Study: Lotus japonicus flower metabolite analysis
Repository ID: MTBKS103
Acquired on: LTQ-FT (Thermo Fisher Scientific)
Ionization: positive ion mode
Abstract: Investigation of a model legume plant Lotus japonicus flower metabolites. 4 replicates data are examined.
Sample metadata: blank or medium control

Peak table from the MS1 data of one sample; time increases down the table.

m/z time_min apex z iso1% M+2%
296.271 16.44 2.6e3 - - -
238.201 16.53 2.2e3 - - -
208.191 16.55 2.6e3 - - -
271.274 16.56 2.0e3 - - -
304.248 16.73 2.8e3 - - -
213.018 16.73 1.9e3 - - -
238.201 16.75 2.3e3 - - -
611.185 16.79 3.2e3 - - -
295.262 16.79 1.8e3 - - -
324.217 16.82 3.2e3 - - -
213.018 16.94 2.3e3 - - -
324.207 16.97 2.4e3 - - -
323.299 16.99 2.2e3 - - -
295.262 16.99 1.9e3 - - -
611.185 17.00 2.5e3 - - -
324.217 17.03 2.2e3 - - -
296.270 17.05 2.2e3 - - -
324.207 17.12 3.5e3 - - -
243.243 17.15 3.1e3 - - -
268.212 17.21 3.7e3 - - -
243.243 17.23 2.4e3 - - -
611.185 17.34 2.8e3 - - -
306.264 17.48 2.2e3 - - -
268.212 17.64 2.1e3 - - -
306.264 17.67 2.7e3 - - -
243.243 17.72 3.1e3 - - -
279.159 17.72 2.7e3 - - -
213.018 17.74 1.8e3 - - -
392.288 17.77 3.8e3 - - -
323.299 17.78 2.1e3 - - -
464.374 17.83 3.4e3 - - -
271.274 17.83 1.5e3 - - -
213.018 17.84 2.6e3 - - -
212.149 17.92 3.6e3 - - -
323.298 17.95 2.3e3 - - -
241.184 18.03 3.1e3 - - -
436.332 18.03 1.5e3 - - -
213.018 18.04 2.0e3 - - -
612.181 18.07 1.9e3 - - -
225.189 18.09 1.3e3 - - -
213.018 18.11 2.1e3 - - -
464.373 18.14 1.9e3 - - -
323.299 18.20 2.3e3 - - -
213.018 18.22 2.4e3 - - -
306.264 18.39 3.7e3 - - -
324.207 18.49 2.8e3 - - -
611.185 18.49 2.6e3 - - -
213.018 18.52 2.6e3 - - -
243.243 18.52 2.2e3 - - -
268.212 18.58 3.9e3 - - -
392.288 18.62 3.9e3 - - -
296.271 18.65 1.9e3 - - -
295.262 18.67 3.9e3 - - -
323.298 18.68 1.6e3 - - -
306.264 18.71 2.0e3 - - -
243.243 18.79 2.9e3 - - -
213.018 18.80 2.4e3 - - -
295.262 18.96 3.1e3 - - -
638.215 18.98 2.0e3 - - -
392.287 18.99 3.6e3 - - -
295.262 19.14 2.5e3 - - -
243.243 19.17 3.1e3 - - -
268.212 19.17 2.5e3 - - -
268.211 19.30 2.1e3 - - -
392.288 19.38 3.1e3 - - -
306.263 19.45 2.5e3 - - -
271.274 19.51 1.4e3 - - -
243.243 19.53 3.8e3 - - -
296.270 19.53 2.6e3 - - -
306.264 19.62 2.6e3 - - -
611.185 19.69 2.6e3 - - -
268.212 19.77 1.7e3 - - -
464.374 19.83 3.3e3 - - -
213.018 19.87 3.0e3 - - -
611.186 19.87 1.9e3 - - -
306.264 19.93 3.3e3 - - -
638.218 20.02 1.9e3 - - -
295.262 20.09 2.6e3 - - -
296.271 20.16 2.6e3 - - -
243.243 20.22 2.1e3 - - -
392.287 20.26 3.9e3 - - -
323.298 20.31 2.2e3 - - -
306.263 20.39 1.6e3 - - -
295.262 20.41 3.0e3 - - -
392.288 20.73 3.0e3 - - -
312.238 20.73 2.6e3 - - -
266.228 20.92 3.8e3 - - -
212.149 20.92 2.3e3 - - -
464.374 20.93 4.0e3 - - -
464.374 21.03 2.6e3 - - -
286.212 21.03 2.6e3 - - -
464.373 21.12 2.8e3 - - -
266.228 21.47 3.5e3 - - -
392.287 21.59 3.5e3 - - -
464.374 21.74 2.4e3 - - -
286.211 21.78 2.8e3 - - -
296.270 21.88 1.9e3 - - -
306.264 21.95 2.6e3 - - -
464.373 21.99 2.5e3 - - -
241.184 22.03 2.9e3 - - -
